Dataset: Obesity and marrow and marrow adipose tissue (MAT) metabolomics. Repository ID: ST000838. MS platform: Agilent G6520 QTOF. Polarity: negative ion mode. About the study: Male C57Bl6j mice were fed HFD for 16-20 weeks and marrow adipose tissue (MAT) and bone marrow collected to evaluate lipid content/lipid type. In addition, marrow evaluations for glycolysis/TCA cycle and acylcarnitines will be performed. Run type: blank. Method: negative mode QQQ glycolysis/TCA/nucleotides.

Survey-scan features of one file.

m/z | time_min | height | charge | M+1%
248.974 | 27.14 | 3.4e4 | - | -
489.280 | 27.14 | 4.6e3 | 1 | 29
501.268 | 27.14 | 2.0e3 | - | -
433.297 | 27.16 | 4.1e3 | - | -
444.243 | 27.16 | 1.9e3 | - | -
504.302 | 27.16 | 1.7e3 | - | -
449.293 | 27.17 | 1.4e3 | - | -
487.285 | 27.19 | 8.7e3 | - | -
463.270 | 27.19 | 3.3e3 | 1 | 34
529.294 | 27.19 | 1.8e3 | - | -
503.278 | 27.22 | 3.1e3 | - | -
505.287 | 27.22 | 1.7e3 | - | -
635.360 | 27.24 | 1.3e3 | - | -
488.285 | 27.26 | 2.9e3 | - | -
265.149 | 27.26 | 2.2e3 | - | -
421.228 | 27.27 | 4.8e3 | 1 | 22
515.287 | 27.27 | 1.6e3 | 1 | 45
504.296 | 27.27 | 1.5e3 | - | -
330.977 | 27.29 | 1.6e3 | - | -
227.202 | 27.30 | 2.0e3 | - | -
241.218 | 27.30 | 1.7e3 | - | -
297.155 | 27.32 | 1.9e3 | - | -
470.258 | 27.32 | 1.7e3 | - | -
230.987 | 27.34 | 1.7e3 | - | -
462.271 | 27.35 | 2.3e3 | - | -
256.237 | 27.35 | 2.3e3 | 1 | 14
293.180 | 27.35 | 1.6e3 | - | -
473.272 | 27.35 | 1.4e3 | - | -
311.170 | 27.37 | 5.1e3 | 1 | 19
281.250 | 27.37 | 1.5e3 | - | -
325.186 | 27.44 | 3.5e3 | 1 | 22
513.298 | 27.44 | 1.6e3 | - | -
284.269 | 27.45 | 1.8e3 | - | -
585.345 | 27.47 | 1.5e3 | 1 | 47
530.321 | 27.49 | 1.6e3 | - | -
327.018 | 27.52 | 1.5e3 | - | -
311.907 | 27.52 | 1.4e3 | - | -
311.909 | 27.65 | 1.5e3 | - | -
396.867 | 27.75 | 1.8e3 | - | -
327.020 | 27.75 | 1.4e3 | - | -
339.034 | 27.79 | 1.4e3 | - | -
491.272 | 27.80 | 1.3e3 | - | -
515.285 | 27.82 | 1.5e3 | - | -
517.283 | 27.90 | 1.3e3 | 1 | 49
325.020 | 27.92 | 3.2e3 | 1 | 21
330.921 | 27.92 | 1.6e3 | - | -
314.908 | 28.02 | 1.3e3 | - | -
339.036 | 28.18 | 1.6e3 | - | -
289.911 | 28.35 | 1.4e3 | - | -
194.910 | 28.52 | 1.3e3 | - | -
345.091 | 28.57 | 1.9e3 | - | -
249.035 | 28.61 | 3.0e3 | - | -
330.922 | 28.63 | 1.8e3 | 1 | 30
462.271 | 28.73 | 1.3e3 | - | -
515.285 | 28.75 | 1.4e3 | - | -
249.034 | 28.88 | 3.2e3 | - | -
327.019 | 28.98 | 1.6e3 | - | -
281.249 | 29.16 | 1.5e3 | - | -
430.976 | 29.18 | 1.4e3 | - | -
325.185 | 29.20 | 3.5e3 | 1 | 22
311.170 | 29.20 | 3.3e3 | 1 | 23
284.270 | 29.20 | 2.2e3 | - | -
249.032 | 29.21 | 3.0e3 | - | -
380.978 | 29.23 | 2.5e3 | - | -
256.238 | 29.23 | 1.8e3 | - | -
394.978 | 29.23 | 1.6e3 | - | -
444.977 | 29.23 | 1.4e3 | - | -
280.985 | 29.24 | 4.8e3 | - | -
330.980 | 29.24 | 3.8e3 | - | -
488.967 | 29.24 | 1.3e3 | - | -
172.958 | 29.26 | 1.7e4 | - | -
170.834 | 29.26 | 7.5e3 | - | -
292.893 | 29.26 | 6.2e3 | 1 | 16
172.832 | 29.26 | 6.2e3 | - | -
162.840 | 29.26 | 5.9e3 | - | -
160.843 | 29.26 | 5.8e3 | - | -
197.809 | 29.26 | 5.4e3 | - | -
168.837 | 29.26 | 5.3e3 | - | -
310.904 | 29.26 | 4.9e3 | 1 | 31
195.812 | 29.26 | 4.7e3 | - | -
346.881 | 29.26 | 3.8e3 | - | -
370.871 | 29.26 | 3.7e3 | - | -
174.830 | 29.26 | 2.9e3 | - | -
199.806 | 29.26 | 2.5e3 | - | -
174.956 | 29.26 | 2.3e3 | - | -
412.827 | 29.26 | 2.3e3 | - | -
490.806 | 29.26 | 2.2e3 | - | -
173.958 | 29.26 | 2.2e3 | - | -
352.860 | 29.26 | 2.0e3 | 1 | 25
255.824 | 29.26 | 2.0e3 | - | -
164.836 | 29.26 | 1.8e3 | - | -
430.839 | 29.26 | 1.8e3 | - | -
550.773 | 29.26 | 1.6e3 | - | -
297.825 | 29.26 | 1.6e3 | - | -
257.821 | 29.26 | 1.6e3 | - | -
348.879 | 29.26 | 1.5e3 | - | -
268.903 | 29.26 | 1.5e3 | - | -
366.888 | 29.28 | 2.5e3 | 1 | 20
444.242 | 29.44 | 1.5e3 | - | -
170.834 | 29.49 | 1.2e4 | - | -
